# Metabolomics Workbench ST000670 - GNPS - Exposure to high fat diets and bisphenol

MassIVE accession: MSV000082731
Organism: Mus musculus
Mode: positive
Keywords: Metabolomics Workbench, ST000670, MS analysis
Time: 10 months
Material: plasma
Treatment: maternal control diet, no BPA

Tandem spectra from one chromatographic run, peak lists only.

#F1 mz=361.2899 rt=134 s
|ProductMz|rel_int|
|---:|---:|
|245.224|2|
|263.236|4|
|301.210|9|
|313.204|10|
|331.214|18|
|337.272|3|
|354.155|2|
|355.158|3|
|355.281|100|
|361.292|32|

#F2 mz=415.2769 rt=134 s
|ProductMz|rel_int|
|---:|---:|
|295.192|2|
|313.203|10|
|331.215|12|
|355.215|1|
|355.281|2|
|373.227|3|
|398.054|1|
|399.307|100|
|415.282|18|

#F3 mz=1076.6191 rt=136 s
|ProductMz|rel_int|
|---:|---:|
|487.277|6|
|546.352|100|
|617.178|15|
|672.522|4|
|677.479|25|
|1076.618|36|

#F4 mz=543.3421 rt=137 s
|ProductMz|rel_int|
|---:|---:|
|104.106|5|
|184.071|9|
|185.079|8|
|186.077|3|
|240.100|4|
|327.290|7|
|341.302|6|
|343.311|4|
|391.323|4|
|473.258|47|
|484.243|3|
|487.227|4|
|508.364|8|
|526.373|100|
|530.648|3|
|532.271|30|
|532.334|83|
|532.398|8|

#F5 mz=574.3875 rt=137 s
|ProductMz|rel_int|
|---:|---:|
|146.980|4|
|184.072|5|
|341.302|4|
|342.307|14|
|444.261|1|
|487.277|12|
|488.280|60|
|546.353|4|
|547.292|1|
|547.353|100|
|556.368|2|
|574.383|23|

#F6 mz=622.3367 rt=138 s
|ProductMz|rel_int|
|---:|---:|
|104.107|1|
|447.214|1|
|483.129|1|
|488.280|2|
|498.152|3|
|506.291|2|
|547.357|2|
|557.159|20|
|562.315|2|
|574.384|2|
|580.321|2|
|614.205|1|
|616.174|100|
|616.457|2|
|622.335|33|

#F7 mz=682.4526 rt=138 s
|ProductMz|rel_int|
|---:|---:|
|203.007|1|
|355.283|1|
|506.292|1|
|546.352|1|
|557.165|3|
|571.181|1|
|573.403|1|
|573.422|1|
|616.175|18|
|622.335|14|
|633.176|3|
|633.317|1|
|633.400|1|
|633.452|100|
|676.228|2|
|682.454|2|

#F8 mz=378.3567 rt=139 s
|ProductMz|rel_int|
|---:|---:|
|57.072|1|
|89.062|2|
|125.094|2|
|133.086|1|
|137.130|1|
|150.025|1|
|151.095|16|
|195.120|2|
|199.136|1|
|293.989|4|
|332.221|4|
|333.297|3|
|361.098|1|
|361.304|5|
|378.357|100|

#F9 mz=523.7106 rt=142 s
|ProductMz|rel_int|
|---:|---:|
|60.083|2|
|86.098|5|
|104.108|23|
|125.000|8|
|166.062|2|
|184.073|100|
|258.109|5|
|341.305|10|
|447.286|4|
|506.360|70|

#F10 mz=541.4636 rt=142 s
|ProductMz|rel_int|
|---:|---:|
|89.061|10|
|124.999|10|
|133.086|29|
|134.089|8|
|177.111|12|
|178.115|5|
|184.073|100|
|221.137|4|
|239.148|4|
|283.174|4|
|327.201|68|
|328.204|70|
|341.304|13|
|447.287|6|
|506.359|31|
|524.370|62|
|524.420|22|
|539.712|2|

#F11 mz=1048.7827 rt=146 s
|ProductMz|rel_int|
|---:|---:|
|184.073|12|
|506.360|9|
|507.364|9|
|524.370|100|
|525.373|97|
|538.385|3|
|539.388|3|
|627.470|8|
|628.473|12|
|1045.372|17|

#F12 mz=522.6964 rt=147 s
|ProductMz|rel_int|
|---:|---:|
|104.108|8|
|124.999|4|
|163.015|3|
|184.073|62|
|258.109|3|
|311.298|2|
|339.293|3|
|377.092|4|
|447.281|4|
|477.226|4|
|489.209|2|
|495.238|2|
|504.335|6|
|504.356|3|
|504.760|3|
|505.350|2|
|506.360|100|
|520.699|4|

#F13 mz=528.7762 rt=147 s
|ProductMz|rel_int|
|---:|---:|
|124.999|3|
|127.006|1|
|184.073|43|
|185.076|18|
|186.078|16|
|187.081|2|
|341.304|1|
|342.308|2|
|343.312|5|
|449.294|2|
|508.364|21|
|510.374|3|
|526.376|100|

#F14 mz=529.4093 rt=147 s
|ProductMz|rel_int|
|---:|---:|
|104.106|4|
|184.073|23|
|185.077|13|
|186.076|35|
|187.079|11|
|189.083|3|
|341.307|5|
|342.302|5|
|426.284|4|
|451.299|6|
|470.300|28|
|471.302|11|
|508.363|21|
|510.376|17|
|511.372|13|
|511.475|9|
|512.477|4|
|526.373|100|

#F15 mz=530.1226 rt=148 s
|ProductMz|rel_int|
|---:|---:|
|86.098|2|
|104.107|7|
|131.007|2|
|161.019|4|
|179.031|1|
|341.303|12|
|347.318|3|
|427.278|15|
|470.308|8|
|471.304|100|
|508.354|1|
|510.378|3|
|511.364|2|
|526.375|8|
|528.382|10|

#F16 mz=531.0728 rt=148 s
|ProductMz|rel_int|
|---:|---:|
|104.106|2|
|119.084|15|
|133.063|4|
|161.019|2|
|179.029|4|
|221.076|3|
|263.126|2|
|341.305|7|
|342.311|2|
|347.313|2|
|348.322|5|
|397.196|4|
|427.281|15|
|428.284|3|
|470.297|4|
|471.305|100|
|472.309|39|
|529.374|13|

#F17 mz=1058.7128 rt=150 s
|ProductMz|rel_int|
|---:|---:|
|104.108|1|
|184.072|1|
|487.278|5|
|503.251|9|
|506.358|2|
|524.368|32|
|525.372|5|
|538.383|2|
|546.350|17|
|547.355|2|
|550.384|2|
|562.325|51|
|627.469|1|
|1047.729|100|
|1048.735|31|
|1055.336|1|
|1058.719|46|

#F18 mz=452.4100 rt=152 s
|ProductMz|rel_int|
|---:|---:|
|89.061|11|
|133.086|21|
|151.096|2|
|177.112|6|
|195.122|3|
|239.149|100|
|435.367|36|

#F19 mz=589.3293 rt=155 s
|ProductMz|rel_int|
|---:|---:|
|59.062|5|
|163.112|2|
|203.142|6|
|219.174|100|
|527.186|1|
|583.250|4|
|583.383|42|
|589.330|22|

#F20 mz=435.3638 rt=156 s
|ProductMz|rel_int|
|---:|---:|
|133.084|6|
|149.023|31|
|151.095|4|
|167.034|2|
|177.110|7|
|195.122|100|
|212.145|1|
|229.001|1|
|239.155|3|
|279.157|5|
|308.139|2|
|391.278|5|
|391.340|84|
|408.368|33|
|408.391|3|
|435.366|2|

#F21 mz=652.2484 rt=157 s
|ProductMz|rel_int|
|---:|---:|
|149.022|13|
|184.074|33|
|195.122|92|
|391.280|23|
|391.336|100|
|391.372|9|
|408.366|81|
|635.271|11|
|635.300|22|
|637.288|15|

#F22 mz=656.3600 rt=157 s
|ProductMz|rel_int|
|---:|---:|
|394.089|1|
|526.183|3|
|527.185|6|
|581.241|1|
|582.245|9|
|583.248|31|
|637.303|2|
|638.308|5|
|639.309|100|

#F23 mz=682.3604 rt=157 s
|ProductMz|rel_int|
|---:|---:|
|525.178|1|
|581.241|7|
|637.303|16|
|659.286|6|
|660.288|20|
|682.362|100|

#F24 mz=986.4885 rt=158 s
|ProductMz|rel_int|
|---:|---:|
|525.174|2|
|581.243|10|
|582.242|2|
|637.304|69|
|638.300|6|
|638.325|2|
|654.327|20|
|655.328|3|
|659.291|3|
|660.286|2|
|675.262|2|
|682.307|1|
|682.361|95|
|683.364|10|
|724.407|100|
|735.277|3|
|986.495|1|

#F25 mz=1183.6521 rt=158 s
|ProductMz|rel_int|
|---:|---:|
|184.073|1|
|397.201|2|
|487.276|3|
|488.286|2|
|506.358|2|
|524.369|100|
|525.380|2|
|531.272|31|
|546.352|39|
|547.353|31|
|548.299|4|
|637.303|2|
|1160.670|15|
|1183.652|30|

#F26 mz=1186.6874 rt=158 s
|ProductMz|rel_int|
|---:|---:|
|119.085|3|
|398.205|3|
|412.180|2|
|524.368|3|
|531.273|47|
|532.277|55|
|533.280|31|
|546.350|20|
|547.355|18|
|548.301|5|
|549.304|6|
|550.308|4|
|550.386|100|
|637.304|3|
|638.312|3|
|639.303|2|
|1183.642|15|
|1184.595|2|

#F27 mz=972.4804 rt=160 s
|ProductMz|rel_int|
|---:|---:|
|525.178|2|
|581.240|15|
|582.244|2|
|637.303|100|
|638.309|13|
|654.330|22|
|655.333|4|
|972.480|8|

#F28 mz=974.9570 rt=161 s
|ProductMz|rel_int|
|---:|---:|
|525.179|4|
|581.242|24|
|582.246|4|
|583.249|1|
|637.305|100|
|638.307|22|
|639.310|7|
|640.310|3|
|641.317|1|
|654.329|11|
|655.332|4|
|656.339|2|
|659.286|46|
|660.290|6|
|972.482|10|
|972.982|9|
|974.961|6|

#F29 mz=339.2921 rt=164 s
|ProductMz|rel_int|
|---:|---:|
|55.061|4|
|83.086|8|
|98.979|13|
|102.126|4|
|114.965|4|
|127.089|6|
|158.996|16|
|195.017|49|
|237.022|20|
|265.247|12|
|276.193|12|
|279.036|12|
|279.077|3|
|292.985|9|
|339.291|100|

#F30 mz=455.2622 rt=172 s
|ProductMz|rel_int|
|---:|---:|
|189.017|2|
|301.140|5|
|339.219|15|
|357.232|2|
|395.243|2|
|395.271|1|
|413.233|3|
|413.266|100|
|413.314|1|
|414.267|8|

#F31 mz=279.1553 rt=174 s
|ProductMz|rel_int|
|---:|---:|
|98.975|33|
|116.985|15|
|121.027|7|
|134.999|7|
|149.022|100|
|158.998|11|
|159.031|7|
|173.050|16|
|177.007|35|
|177.043|25|
|195.017|69|
|195.056|17|
|201.047|27|
|205.088|7|
|219.056|68|
|237.028|18|
|237.064|10|
|279.152|10|

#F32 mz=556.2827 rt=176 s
|ProductMz|rel_int|
|---:|---:|
|107.049|2|
|131.086|3|
|159.080|26|
|175.015|4|
|184.073|20|
|231.077|5|
|253.121|3|
|355.319|2|
|357.067|1|
|371.099|1|
|371.228|1|
|373.100|3|
|483.191|9|
|520.373|10|
|538.384|92|
|539.254|100|
|540.252|2|
|556.276|8|

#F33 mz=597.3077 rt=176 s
|ProductMz|rel_int|
|---:|---:|
|59.063|14|
|355.320|4|
|455.134|5|
|473.151|2|
|483.185|2|
|501.293|32|
|537.275|3|
|538.384|5|
|539.252|8|
|539.389|3|
|558.597|1|
|560.127|1|
|560.367|70|
|561.241|1|
|562.481|2|
|595.410|1|
|595.444|1|
|597.307|100|

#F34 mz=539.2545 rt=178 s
|ProductMz|rel_int|
|---:|---:|
|104.108|13|
|105.110|4|
|107.050|4|
|159.080|29|
|175.016|5|
|184.072|95|
|185.076|22|
|231.079|8|
|355.320|11|
|356.324|5|
|477.256|7|
|478.328|15|
|483.197|13|
|496.339|100|
|496.415|4|
|521.377|32|
|537.681|4|
|539.255|68|

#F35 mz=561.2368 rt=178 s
|ProductMz|rel_int|
|---:|---:|
|104.106|1|
|159.078|2|
|184.073|13|
|185.077|2|
|356.325|2|
|477.249|1|
|483.195|1|
|494.753|2|
|496.340|5|
|501.296|2|
|502.299|6|
|521.377|10|
|538.381|3|
|539.253|17|
|539.388|100|
|561.234|46|

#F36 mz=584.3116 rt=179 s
|ProductMz|rel_int|
|---:|---:|
|159.080|34|
|175.014|6|
|219.171|3|
|231.078|7|
|253.121|3|
|371.226|5|
|483.193|15|
|502.292|10|
|521.382|4|
|539.254|100|
|539.389|45|
|561.130|5|
|561.237|70|
|561.370|17|
|561.387|5|
|561.436|4|
|561.479|6|
|584.313|92|

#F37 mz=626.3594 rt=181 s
|ProductMz|rel_int|
|---:|---:|
|88.112|3|
|165.090|2|
|431.388|1|
|432.392|1|
|433.368|1|
|433.393|3|
|498.147|4|
|557.162|19|
|609.393|1|
|616.174|100|
|616.356|2|
|616.412|1|
|616.466|2|
|626.357|13|

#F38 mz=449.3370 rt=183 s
|ProductMz|rel_int|
|---:|---:|
|59.062|100|
|184.072|2|
|391.286|12|
|397.202|6|
|397.299|1|
|429.239|37|
|429.269|1|
|429.319|4|
|449.335|49|

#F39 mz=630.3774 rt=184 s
|ProductMz|rel_int|
|---:|---:|
|100.113|8|
|119.086|12|
|263.129|8|
|397.200|9|
|411.177|5|
|531.270|71|
|531.298|15|
|559.167|14|
|569.224|8|
|573.328|5|
|576.330|22|
|589.326|70|
|618.181|100|
|618.279|5|
|618.351|17|
|618.376|48|
|618.441|8|
|618.467|4|

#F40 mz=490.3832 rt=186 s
|ProductMz|rel_int|
|---:|---:|
|55.056|3|
|83.087|4|
|88.120|2|
|100.112|24|
|149.027|2|
|301.140|3|
|314.243|3|
|371.233|11|
|371.251|2|
|401.350|2|
|407.264|4|
|413.266|25|
|413.299|2|
|472.345|2|
|478.238|2|
|478.315|10|
|478.388|100|
|490.386|65|

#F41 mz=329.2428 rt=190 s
|ProductMz|rel_int|
|---:|---:|
|98.984|1|
|152.061|2|
|153.070|5|
|218.987|3|
|219.086|2|
|271.254|2|
|279.092|8|
|311.198|2|
|327.078|20|
|327.246|3|
|327.289|100|
|329.242|91|

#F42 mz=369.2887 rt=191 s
|ProductMz|rel_int|
|---:|---:|
|235.242|2|
|253.252|17|
|271.262|5|
|313.310|2|
|327.289|100|
|345.300|37|
|351.305|8|
|362.323|2|
|369.288|90|

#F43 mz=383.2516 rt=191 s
|ProductMz|rel_int|
|---:|---:|
|56.972|1|
|253.251|8|
|271.268|2|
|323.225|9|
|324.751|1|
|327.159|1|
|327.288|41|
|340.156|3|
|341.235|57|
|345.301|13|
|351.303|2|
|359.245|38|
|359.270|4|
|364.829|1|
|369.193|2|
|369.289|100|
|377.253|4|
|383.254|62|

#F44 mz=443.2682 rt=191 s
|ProductMz|rel_int|
|---:|---:|
|309.213|5|
|323.225|10|
|327.221|17|
|327.290|8|
|341.235|100|
|345.230|20|
|345.299|7|
|359.246|78|
|369.288|42|
|373.262|3|
|377.262|3|
|383.251|35|
|383.279|6|
|383.331|30|
|401.247|7|
|401.262|6|
|401.293|6|
|443.266|25|

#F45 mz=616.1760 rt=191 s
|ProductMz|rel_int|
|---:|---:|
|203.141|6|
|219.174|100|
|498.142|1|
|515.308|2|
|557.160|13|
|574.383|4|
|580.375|4|
|597.316|2|
|597.397|33|
|616.174|98|

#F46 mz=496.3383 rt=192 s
|ProductMz|rel_int|
|---:|---:|
|86.096|2|
|104.110|6|
|124.999|4|
|184.072|41|
|313.273|1|
|413.257|5|
|413.276|2|
|471.255|100|
|471.370|2|
|478.327|14|
|478.362|3|
|496.336|81|

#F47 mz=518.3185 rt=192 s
|ProductMz|rel_int|
|---:|---:|
|104.107|3|
|104.113|3|
|146.980|5|
|184.073|35|
|313.271|6|
|313.288|6|
|356.214|2|
|413.258|3|
|414.266|3|
|459.245|52|
|471.256|36|
|471.318|3|
|478.326|13|
|496.338|93|
|496.410|6|
|496.435|3|
|516.654|3|
|518.318|100|

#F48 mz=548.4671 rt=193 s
|ProductMz|rel_int|
|---:|---:|
|119.086|15|
|146.981|3|
|184.073|3|
|251.201|11|
|263.124|4|
|279.231|21|
|341.302|8|
|397.201|4|
|459.249|10|
|471.255|7|
|487.278|59|
|496.343|5|
|518.324|18|
|518.365|4|
|531.272|18|
|531.437|22|
|546.350|100|
|548.461|18|

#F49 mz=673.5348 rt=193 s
|ProductMz|rel_int|
|---:|---:|
|327.220|10|
|329.241|100|
|341.236|16|
|345.231|12|
|359.245|13|
|367.277|11|
|383.246|4|
|384.182|4|
|389.263|7|
|401.251|4|
|531.446|6|
|602.356|82|
|607.496|15|
|631.523|6|
|665.363|4|
|667.515|73|
|667.565|5|
|673.533|46|

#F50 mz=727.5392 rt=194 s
|ProductMz|rel_int|
|---:|---:|
|309.213|2|
|327.219|5|
|329.243|5|
|341.234|3|
|345.232|5|
|359.246|2|
|383.250|6|
|401.253|1|
|413.268|3|
|443.268|16|
|602.351|3|
|607.495|8|
|667.515|69|
|673.533|3|
|685.526|3|
|719.347|3|
|719.560|100|
|727.541|6|

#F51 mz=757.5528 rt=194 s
|ProductMz|rel_int|
|---:|---:|
|327.220|9|
|341.237|5|
|345.231|12|
|359.248|3|
|367.281|5|
|383.248|4|
|401.261|2|
|413.266|100|
|443.268|19|
|602.356|2|
|607.496|7|
|667.517|84|
|685.523|3|
|719.558|41|
|727.479|2|
|727.543|4|
|727.573|3|
|757.559|17|

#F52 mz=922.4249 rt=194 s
|ProductMz|rel_int|
|---:|---:|
|301.141|3|
|345.228|2|
|345.236|1|
|367.282|4|
|383.248|2|
|411.956|2|
|413.266|96|
|443.269|6|
|521.138|3|
|594.173|6|
|607.502|3|
|612.182|2|
|638.161|8|
|656.169|69|
|667.519|32|
|719.560|14|
|757.545|20|
|922.429|100|

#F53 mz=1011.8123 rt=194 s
|ProductMz|rel_int|
|---:|---:|
|327.224|3|
|345.230|3|
|413.264|24|
|521.138|5|
|594.167|7|
|612.181|3|
|626.150|9|
|635.484|3|
|656.166|100|
|667.517|90|
|685.523|4|
|719.560|6|
|727.541|10|
|757.549|6|
|922.002|7|
|922.427|82|
|951.782|2|
|1011.805|90|

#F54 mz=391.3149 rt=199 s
|ProductMz|rel_int|
|---:|---:|
|57.072|2|
|71.087|3|
|113.133|2|
|121.029|2|
|149.024|100|
|167.034|12|
|279.159|5|
|367.280|6|

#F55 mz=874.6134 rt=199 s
|ProductMz|rel_int|
|---:|---:|
|119.088|1|
|184.073|7|
|279.122|2|
|301.139|2|
|391.287|2|
|411.970|1|
|413.264|100|
|433.164|1|
|436.344|2|
|506.355|3|
|534.332|1|
|551.226|3|
|695.286|1|
|803.541|25|
|829.350|11|
|856.561|5|
|874.602|69|

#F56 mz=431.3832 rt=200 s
|ProductMz|rel_int|
|---:|---:|
|147.019|5|
|147.118|7|
|151.075|6|
|161.035|6|
|163.148|6|
|173.135|5|
|179.046|6|
|181.156|5|
|193.163|7|
|198.184|9|
|228.194|26|
|244.190|17|
|317.281|31|
|319.053|5|
|334.311|46|
|367.257|6|
|371.306|9|
|431.383|100|

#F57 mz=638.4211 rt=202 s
|ProductMz|rel_int|
|---:|---:|
|165.032|8|
|219.173|100|
|353.188|25|
|354.188|25|
|393.082|6|
|494.259|7|
|515.304|23|
|526.182|7|
|526.211|6|
|552.401|8|
|574.386|35|
|580.365|8|
|581.278|9|
|582.278|81|
|597.394|83|
|597.458|9|
|636.322|6|
|638.423|36|

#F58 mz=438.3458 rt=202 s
|ProductMz|rel_int|
|---:|---:|
|89.063|11|
|113.136|12|
|149.023|5|
|150.025|19|
|168.036|5|
|239.146|44|
|393.281|30|
|415.302|31|
|421.363|24|
|438.342|100|

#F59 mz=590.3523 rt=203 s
|ProductMz|rel_int|
|---:|---:|
|184.073|13|
|531.286|5|
|560.409|10|
|576.569|1|
|578.417|100|
|590.356|30|

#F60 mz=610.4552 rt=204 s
|ProductMz|rel_int|
|---:|---:|
|184.072|18|
|355.070|2|
|369.336|1|
|453.124|2|
|509.174|2|
|531.281|12|
|534.400|5|
|552.401|100|
|552.443|2|
|560.406|6|
|565.247|30|
|578.416|54|
|590.274|1|
|590.357|72|
|590.399|1|
|590.458|2|
|608.351|3|
|610.452|16|

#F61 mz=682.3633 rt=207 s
|ProductMz|rel_int|
|---:|---:|
|177.089|1|
|353.187|2|
|525.215|1|
|541.324|6|
|581.274|4|
|600.396|12|
|600.447|4|
|637.338|25|
|665.339|1|
|680.163|1|
|682.360|100|

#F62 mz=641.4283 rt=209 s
|ProductMz|rel_int|
|---:|---:|
|219.173|71|
|223.051|6|
|241.066|2|
|279.114|8|
|297.120|2|
|397.061|3|
|453.125|11|
|509.184|37|
|531.271|2|
|537.210|2|
|565.245|100|
|569.240|5|
|582.272|15|
|582.348|2|
|582.421|5|
|623.252|2|
|625.310|2|
|641.423|31|

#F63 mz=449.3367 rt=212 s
|ProductMz|rel_int|
|---:|---:|
|59.063|100|
|274.970|1|
|365.319|1|
|383.327|8|
|425.086|1|
|425.258|3|
|425.320|26|
|425.387|3|
|425.396|2|
|432.344|1|
|449.337|69|

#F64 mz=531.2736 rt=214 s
|ProductMz|rel_int|
|---:|---:|
|119.085|100|
|133.063|17|
|135.078|8|
|243.104|7|
|251.060|12|
|307.110|13|
|363.174|19|
|391.297|14|
|413.268|13|
|419.232|8|
|436.341|10|
|475.298|16|
|478.385|29|
|492.172|5|
|492.355|5|
|492.402|9|
|513.455|5|
|531.272|80|

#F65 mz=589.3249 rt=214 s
|ProductMz|rel_int|
|---:|---:|
|59.063|26|
|119.085|5|
|133.062|5|
|307.115|5|
|307.144|3|
|314.237|7|
|397.196|14|
|397.234|3|
|399.149|3|
|413.268|5|
|492.420|4|
|531.273|100|
|531.322|8|
|576.332|49|
|576.359|5|
|576.407|12|
|576.493|3|
|589.326|58|

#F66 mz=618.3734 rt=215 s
|ProductMz|rel_int|
|---:|---:|
|88.114|22|
|119.087|4|
|243.102|3|
|307.112|4|
|397.196|16|
|416.300|2|
|478.388|7|
|492.417|7|
|531.231|4|
|531.275|100|
|559.166|6|
|576.330|55|
|576.363|8|
|576.408|8|
|576.503|6|
|589.327|78|
|589.470|6|
|618.366|4|

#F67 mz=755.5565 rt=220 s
|ProductMz|rel_int|
|---:|---:|
|126.021|5|
|219.173|2|
|319.241|3|
|337.252|8|
|355.263|7|
|365.136|4|
|397.292|5|
|415.300|4|
|450.261|2|
|462.265|30|
|464.282|4|
|480.276|100|
|498.286|46|
|540.330|1|
|695.549|3|
|720.517|3|
|738.531|31|
|755.557|41|

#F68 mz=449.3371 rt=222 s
|ProductMz|rel_int|
|---:|---:|
|59.062|100|
|350.347|1|
|366.177|1|
|423.336|11|
|429.237|2|
|429.250|1|
|449.333|34|

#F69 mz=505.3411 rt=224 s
|ProductMz|rel_int|
|---:|---:|
|59.063|28|
|188.147|3|
|251.043|5|
|298.307|4|
|307.107|9|
|363.172|34|
|381.297|100|
|391.285|5|
|419.229|9|
|419.250|5|
|429.109|7|
|475.303|62|
|487.420|5|
|492.302|4|
|492.337|56|
|492.407|25|
|492.481|9|
|505.339|53|

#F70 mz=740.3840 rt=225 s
|ProductMz|rel_int|
|---:|---:|
|88.113|14|
|184.073|4|
|279.231|22|
|304.090|5|
|350.336|4|
|375.317|4|
|381.297|26|
|382.298|28|
|397.199|8|
|411.174|6|
|523.453|12|
|531.274|33|
|541.462|17|
|559.467|100|
|576.332|14|
|576.379|9|
|576.501|21|
|740.382|34|

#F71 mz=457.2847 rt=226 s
|ProductMz|rel_int|
|---:|---:|
|149.023|52|
|167.034|7|
|279.157|12|
|289.097|5|
|341.236|4|
|345.151|6|
|345.165|5|
|345.188|2|
|359.244|5|
|383.329|2|
|391.286|83|
|397.285|9|
|401.223|24|
|401.337|11|
|415.301|3|
|434.944|2|
|436.342|100|
|457.283|37|

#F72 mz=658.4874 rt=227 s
|ProductMz|rel_int|
|---:|---:|
|133.064|2|
|177.090|21|
|184.072|4|
|457.296|1|
|459.259|3|
|538.420|100|
|598.428|1|
|617.182|5|
|641.433|1|
|658.487|50|

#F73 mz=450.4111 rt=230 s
|ProductMz|rel_int|
|---:|---:|
|59.062|16|
|60.067|2|
|60.082|3|
|149.022|1|
|151.095|2|
|301.141|6|
|347.314|9|
|390.343|1|
|391.285|2|
|396.395|2|
|411.953|1|
|413.265|100|
|415.352|2|
|433.384|2|
|450.407|5|

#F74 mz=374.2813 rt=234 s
|ProductMz|rel_int|
|---:|---:|
|57.071|2|
|88.113|4|
|135.116|5|
|180.155|2|
|301.291|7|
|319.194|4|
|319.223|22|
|319.296|100|
|374.285|65|
